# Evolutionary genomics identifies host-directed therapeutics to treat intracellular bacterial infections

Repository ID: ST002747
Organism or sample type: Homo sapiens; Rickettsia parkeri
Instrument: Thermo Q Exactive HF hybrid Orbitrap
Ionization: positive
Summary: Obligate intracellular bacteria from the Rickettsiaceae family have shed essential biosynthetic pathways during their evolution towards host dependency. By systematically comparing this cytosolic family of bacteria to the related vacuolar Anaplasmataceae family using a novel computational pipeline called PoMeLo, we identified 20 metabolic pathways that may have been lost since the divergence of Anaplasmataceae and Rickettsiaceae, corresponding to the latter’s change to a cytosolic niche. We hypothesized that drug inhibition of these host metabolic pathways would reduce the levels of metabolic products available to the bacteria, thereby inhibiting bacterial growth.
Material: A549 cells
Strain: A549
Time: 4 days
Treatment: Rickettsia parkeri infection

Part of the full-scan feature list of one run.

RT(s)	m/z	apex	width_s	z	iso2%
432	1293.878	1.4e6	6	1	37
432	836.701	1.3e6	4	1	-
432	789.620	7.8e5	18	1	-
433	824.617	8.0e6	5	1	-
433	774.638	4.4e6	6	1	-
433	826.631	4.2e6	11	-	-
433	1152.799	3.0e6	5	1	26
433	842.718	1.3e6	6	1	-
433	846.674	9.1e6	5	1	12
433	823.669	8.8e6	5	-	-
433	668.596	6.3e6	6	1	10
433	672.593	5.6e6	5	1	16
433	733.719	3.1e6	5	1	16
433	650.572	2.9e6	5	1	15
433	655.566	2.2e6	5	-	-
433	770.606	1.4e6	12	1	-
433	876.646	9.5e5	5	-	-
433	822.598	9.4e5	9	1	-
433	628.603	8.3e6	5	1	15
433	646.578	6.6e6	5	1	10
433	629.552	3.0e6	6	1	-
433	747.734	2.5e6	6	1	17
433	538.558	1.6e6	5	1	-
433	698.608	8.9e5	5	1	-
433	690.651	7.7e5	5	-	-
434	704.667	2.5e6	6	1	-
434	655.529	1.2e6	5	1	-
434	651.533	2.1e6	5	1	-
434	822.635	1.9e6	7	-	-
435	827.634	1.3e6	12	-	-
435	632.599	7.9e5	7	1	-
436	848.651	1.7e6	5	1	-
436	860.640	1.2e6	12	-	-
436	650.608	1.6e6	5	1	-
436	857.677	3.1e6	9	1	-
436	785.626	1.5e6	6	1	-
436	858.712	1.2e6	6	1	-
437	801.655	8.0e6	3	-	-
438	856.679	7.8e6	8	-	-
438	836.659	4.6e6	6	1	-
438	920.711	3.8e6	8	1	-
438	796.666	3.1e6	5	1	-
438	850.668	3.1e6	9	1	-
438	798.635	2.1e6	6	1	-
438	857.717	1.0e6	3	-	-
438	709.516	8.3e5	8	-	-
439	882.695	2.9e6	7	1	-
439	693.544	1.6e6	5	1	-
439	827.702	6.2e6	5	-	-
439	688.588	4.8e6	5	1	-
439	922.716	8.0e5	8	1	-
439	1162.818	9.0e5	4	-	-
439	652.624	8.8e5	6	1	-
439	634.614	8.8e5	6	-	-
440	860.722	3.3e6	6	1	21
440	622.577	7.9e5	6	1	-
440	782.606	3.6e6	5	1	-
440	808.622	1.5e6	5	1	-
440	627.532	8.4e5	5	1	-
441	1136.804	4.9e6	6	1	29
441	1153.831	1.4e6	4	1	20
441	671.522	1.4e6	4	1	-
441	886.737	9.6e5	6	1	-
441	824.650	7.8e6	6	1	-
441	529.462	5.8e6	5	1	10
441	1158.786	1.8e6	5	1	-
441	704.667	1.7e6	5	-	-
441	694.598	1.7e6	5	1	13
441	473.399	1.5e6	4	1	-
441	990.746	9.2e5	5	1	-
442	666.567	7.1e6	5	1	-
442	424.363	8.6e5	34	-	-
442	666.688	1.8e6	30	1	15
442	812.697	9.6e5	5	-	-
443	668.597	4.6e6	5	1	10
443	628.603	4.1e6	6	1	-
443	878.701	2.8e6	8	1	17
443	747.734	1.9e6	5	1	17
443	680.703	6.7e6	5	1	13
443	694.719	6.5e6	5	1	13
443	638.656	2.5e6	10	1	10
443	733.719	2.2e6	5	1	-
443	651.651	1.2e6	6	-	-
443	647.563	9.6e5	5	1	-
443	705.669	9.6e5	6	-	-
443	786.681	7.9e5	4	1	-
444	669.543	1.1e7	6	1	11
444	685.517	1.9e6	6	1	-
444	615.581	8.5e5	6	1	-
444	626.572	8.4e5	13	1	-
444	692.618	1.9e6	6	1	-
444	644.531	1.2e6	5	1	-
444	748.682	1.1e6	6	1	-
444	631.528	8.1e5	8	1	-
445	844.653	1.5e6	4	-	-
445	944.711	1.2e6	7	1	-
446	695.559	2.1e6	6	1	13
446	666.638	1.5e6	6	1	-
446	857.716	7.8e5	8	-	-
446	652.588	1.1e6	9	-	-
446	708.513	7.9e5	20	-	-
447	650.607	1.0e6	6	1	-
447	772.659	9.9e5	7	1	-
447	735.733	8.4e5	5	-	-
447	677.548	3.6e6	4	1	16
447	655.567	3.3e6	5	1	10
447	632.569	8.7e5	5	-	-
447	700.625	8.2e5	4	1	-
448	648.593	3.4e6	6	-	-
448	848.689	1.7e6	7	1	-
448	780.590	1.6e6	4	1	-
448	653.548	1.6e6	4	1	-
448	693.523	8.2e5	4	-	-
448	634.614	6.8e6	4	1	10
448	803.702	4.6e6	4	1	18
448	820.664	2.5e6	3	1	-
448	616.604	2.4e6	4	1	-
448	686.606	2.1e6	3	1	-
448	656.596	1.7e6	4	1	-
448	608.599	1.2e6	6	1	-
448	721.718	9.2e5	5	1	-
448	660.591	1.2e6	3	1	-
449	863.698	7.7e6	3	1	17
449	894.694	6.3e6	6	1	-
449	827.703	3.8e6	4	-	-
449	620.597	2.6e6	11	-	-
449	638.608	4.7e6	5	1	13
449	866.660	2.5e6	4	-	-
449	902.730	2.2e6	7	1	-
449	631.566	2.0e6	5	-	-
449	649.597	1.8e6	5	-	-
449	814.631	1.3e6	11	-	-
449	801.686	8.0e5	7	-	-
449	899.765	7.7e5	3	-	-
450	798.682	6.0e6	6	1	16
450	301.790	1.2e6	4	-	-
450	838.186	8.1e5	2	-	-
450	1573.298	2.2e6	4	1	60
450	808.621	2.2e6	6	1	-
450	831.711	1.5e6	5	-	-
451	785.625	4.7e6	10	-	-
451	1000.767	7.8e5	3	-	-
451	621.602	1.2e6	11	-	-
451	974.749	3.5e6	6	1	17
451	874.755	2.6e6	6	1	-
451	900.666	2.5e6	6	1	-
451	816.148	1.7e6	6	-	-
451	816.073	1.2e6	3	-	-
451	1246.529	8.0e5	3	-	-
452	816.613	3.9e6	6	1	-
452	816.776	2.7e6	6	-	-
452	817.023	1.7e6	4	-	-
452	1235.038	1.6e6	4	-	-
452	814.358	1.5e6	3	1	-
452	838.634	9.2e5	4	-	-
452	852.646	7.9e5	4	-	-
452	815.275	3.1e6	6	3	-
452	1576.310	9.6e5	6	-	-
452	1235.540	9.4e5	4	-	-
452	902.807	9.0e5	5	-	-
453	784.622	8.8e6	10	-	-
453	873.753	4.9e6	6	-	-
453	816.128	3.3e6	3	2	-
453	853.652	2.5e6	6	1	-
453	809.234	1.3e6	3	-	-
453	822.245	1.2e6	3	-	-
453	1245.529	1.2e6	6	-	-
453	818.663	8.4e6	6	1	-
453	1484.234	4.4e6	5	1	46
453	301.794	4.0e6	6	-	-
453	816.104	2.7e6	3	-	-
453	761.626	2.6e6	7	-	-
453	814.671	2.5e6	6	-	-
453	816.278	1.7e6	6	-	-
453	832.240	1.2e6	5	1	79
453	1234.038	9.9e5	4	2	-
453	814.225	8.6e5	2	-	-
454	691.608	3.1e6	7	-	-
454	1246.032	9.0e5	5	-	-
454	758.571	8.4e5	12	-	-
454	928.748	3.7e6	5	1	-
454	867.665	1.3e6	10	-	-
454	660.631	1.3e6	7	1	-
454	854.701	8.0e6	20	1	17
454	892.677	6.2e6	4	1	-
454	363.290	1.6e6	5	-	-
454	762.627	8.5e5	5	-	-
454	908.655	8.0e5	3	-	-
455	690.603	6.8e6	8	-	-
455	921.714	6.3e6	5	-	-
455	341.305	6.0e6	6	1	-
455	760.621	5.7e6	6	-	-
455	647.561	3.0e6	5	1	-
455	685.518	2.9e6	3	1	-
455	918.692	1.7e6	5	1	-
455	692.614	1.7e6	6	1	-
455	954.765	1.2e6	3	-	-
455	289.253	8.3e5	6	-	-
455	789.619	8.1e5	6	-	-
455	1224.069	1.6e6	2	1	-
455	880.715	1.4e6	14	-	-
455	748.683	1.3e6	6	-	-
455	1127.089	1.2e6	4	1	-
455	1251.089	1.0e6	2	-	-
456	572.562	2.0e6	4	-	-
456	946.725	1.1e6	10	1	-
456	920.711	1.0e7	6	-	-
456	555.535	9.9e6	4	-	-
456	646.613	6.6e6	5	1	-
456	634.614	4.0e6	3	-	-
456	1132.045	3.4e6	4	-	-
456	836.693	2.0e6	5	-	-
456	790.669	1.9e6	6	-	-
456	1134.052	1.3e6	4	1	-
457	686.607	2.1e6	4	1	-
457	716.619	1.9e6	6	1	23
457	857.713	1.1e6	5	-	-
457	577.517	1.1e7	4	1	8
457	649.633	3.3e6	6	-	-
457	786.637	2.8e6	10	1	-
457	766.657	1.3e6	7	1	-
457	1158.061	6.7e6	4	1	34
457	537.523	4.5e6	4	1	-
457	1133.049	3.0e6	4	-	-
457	895.698	1.2e6	6	-	-
457	652.588	8.1e5	5	1	-
458	313.274	6.3e6	5	1	-
458	556.539	4.0e6	4	1	-
458	1153.105	2.6e6	4	1	34
458	852.645	2.0e6	6	-	-
458	264.269	1.5e6	5	-	-
458	742.635	1.3e6	5	1	-
458	391.284	1.2e6	20	-	-
458	236.168	8.5e5	16	-	-
458	563.540	1.1e7	5	1	9
458	1184.076	4.9e6	5	1	35
458	666.639	4.9e6	5	1	13
458	1179.121	1.8e6	4	1	42
458	915.799	1.2e6	4	-	-
459	648.629	6.9e6	6	-	-
459	614.572	5.0e6	4	-	-
459	1200.071	2.1e6	5	-	-
459	780.628	1.1e6	5	1	-
459	658.585	8.8e5	4	-	-
459	1431.217	8.5e5	4	1	56
459	674.609	4.4e6	5	-	-
459	636.593	1.5e6	4	1	15
459	929.813	1.3e6	6	1	-
459	846.719	1.2e6	3	-	-
460	826.633	1.7e6	5	1	-
460	845.717	1.1e6	2	-	-
460	684.650	8.3e5	5	1	-
460	657.582	2.1e6	5	-	-
460	1201.074	1.7e6	4	1	-
461	619.528	4.7e6	5	1	9
461	607.567	3.4e6	6	1	12
461	624.593	2.8e6	6	1	-
461	615.576	2.1e6	4	-	-
461	675.612	2.1e6	5	1	-
461	589.556	1.0e6	6	1	-
461	1210.091	9.4e5	5	1	32
461	679.564	1.0e6	6	1	-
461	1226.087	3.0e6	5	1	35
461	339.289	2.8e6	8	1	-
461	629.549	2.5e6	6	1	-
461	605.551	1.7e6	5	1	-
461	367.321	1.2e6	8	1	-
461	1242.082	9.8e5	3	1	36
462	661.517	1.8e6	6	1	19
462	1252.100	1.7e6	4	1	35
463	671.560	7.0e6	8	1	11
463	647.459	3.5e6	5	1	11
463	683.559	3.2e6	4	1	11
463	1268.097	2.4e6	4	1	36
463	824.690	9.8e5	7	-	-
463	678.604	6.5e6	5	1	12
463	1294.109	1.2e6	3	1	45
464	631.567	1.2e6	9	1	-
464	724.682	1.2e6	4	1	-
464	686.608	1.1e6	6	1	-
464	687.534	9.5e5	10	1	-
464	860.696	2.9e6	5	1	18
465	838.714	7.1e6	5	1	17
465	1293.163	2.0e6	3	1	26
465	844.733	1.3e6	6	1	-
465	850.628	9.1e5	7	1	-
465	664.624	6.0e6	5	1	-
465	706.682	5.2e6	6	1	13
465	721.718	2.2e6	6	1	-
465	646.614	2.2e6	6	1	-
465	693.689	1.6e6	6	1	-
466	749.750	9.2e6	6	-	-
466	1318.234	2.8e6	5	-	-
466	580.603	2.3e6	5	1	-
466	651.639	2.2e6	6	-	-
466	816.705	1.7e6	10	-	-
466	751.758	1.5e6	6	-	-
466	686.583	1.2e6	6	-	-
466	1320.242	1.0e6	4	1	-
466	735.734	1.0e7	6	1	15
466	692.667	1.3e6	5	-	-
466	1296.251	7.9e5	4	1	48
467	612.608	9.4e5	6	-	-
467	750.753	5.5e6	6	-	-
467	1319.248	2.2e6	4	-	-
468	802.633	8.4e6	7	1	16
468	878.663	2.5e6	6	1	20
468	264.268	2.5e6	5	1	-
468	1482.302	1.6e6	5	1	45
468	1292.218	1.2e6	4	1	32
468	855.665	1.1e6	7	1	-
468	301.791	9.9e5	6	-	-
469	604.603	9.6e6	5	1	-
469	794.687	4.9e6	6	1	17
469	636.629	1.7e6	5	1	-
469	858.693	2.4e6	11	1	-
469	709.718	2.3e6	6	1	16
469	693.623	1.4e6	10	-	-
469	680.667	1.3e6	6	1	-
469	1076.790	9.6e5	7	1	35
469	913.818	8.0e5	7	1	-
470	644.596	6.6e6	6	1	11
470	652.624	5.5e6	5	1	26
470	733.755	3.6e6	6	1	-
470	634.614	2.8e6	8	1	-
470	852.648	8.4e6	5	1	28
470	719.739	4.8e6	6	1	12
470	723.734	2.5e6	6	1	14
471	854.701	9.4e6	6	1	-
471	828.686	8.0e6	7	-	-
471	606.619	7.9e6	5	1	10
471	880.716	2.9e6	7	1	-
471	674.607	2.1e6	5	1	-
471	628.601	8.7e5	5	1	-
471	656.635	1.7e6	6	1	-
471	690.687	1.3e6	6	1	-
472	696.627	2.3e6	6	1	15
472	693.724	1.7e6	5	1	-
472	707.738	1.5e6	5	1	-
472	674.645	6.2e6	6	1	11
472	761.750	1.0e6	6	1	20
472	775.766	8.9e5	6	1	22
473	884.711	3.5e6	7	1	18
473	922.727	2.1e6	9	1	-
473	851.701	2.3e6	5	-	-
473	824.692	1.1e6	10	1	-
474	824.615	1.1e6	6	1	15
475	804.684	7.0e6	6	1	15
476	856.716	8.1e6	7	1	-
477	842.709	3.9e6	5	1	17
478	864.690	3.0e6	5	1	18
478	633.582	2.0e6	5	1	12
478	882.731	1.8e6	7	1	-
478	852.689	1.5e6	11	1	-
478	859.731	1.2e6	6	1	18
478	718.635	1.0e6	12	1	-
478	858.726	8.8e5	7	-	-
478	655.564	3.4e6	5	1	12
478	650.609	3.2e6	5	1	-
481	814.714	8.0e5	5	-	-
481	697.575	2.9e6	5	1	14
481	651.648	1.1e6	6	-	-
482	692.620	4.3e6	5	1	-
482	836.695	7.9e5	5	1	-
483	624.631	1.4e6	4	1	14
483	670.612	4.4e6	5	1	-
483	922.727	2.2e6	6	1	-
483	800.690	1.3e6	6	1	14
483	630.619	2.7e6	6	1	-
484	808.620	8.6e5	7	1	-
484	906.260	2.3e6	4	1	71
484	735.735	1.7e6	6	1	-
485	786.638	3.7e6	8	1	-
485	749.750	2.2e6	6	1	-
485	812.654	1.6e6	7	1	-
485	706.683	1.3e6	6	-	-
486	684.627	2.0e6	5	1	11
486	763.766	8.1e5	6	1	-
487	662.645	4.7e6	5	1	14
487	644.635	1.4e6	5	1	-
487	692.656	1.2e6	5	1	-
487	816.648	1.0e6	11	-	-
487	1028.790	9.1e5	8	-	-
487	848.698	2.6e6	7	1	-
487	894.692	2.2e6	12	1	-
487	744.651	8.6e5	6	1	-
488	826.714	3.1e6	5	1	15
488	1354.255	1.5e6	5	1	48
488	646.650	1.0e6	5	1	-
488	658.611	4.5e6	6	1	10
488	767.760	2.5e6	6	1	18
488	737.750	2.3e6	6	1	-
488	753.745	2.0e6	5	1	17
488	1324.245	1.0e6	4	1	52
489	618.619	5.4e6	5	1	-
489	723.734	2.3e6	5	1	15
489	694.683	1.8e6	5	1	13
489	724.693	1.2e6	5	1	-
489	676.625	8.1e5	7	-	-
489	711.700	1.1e6	5	-	-
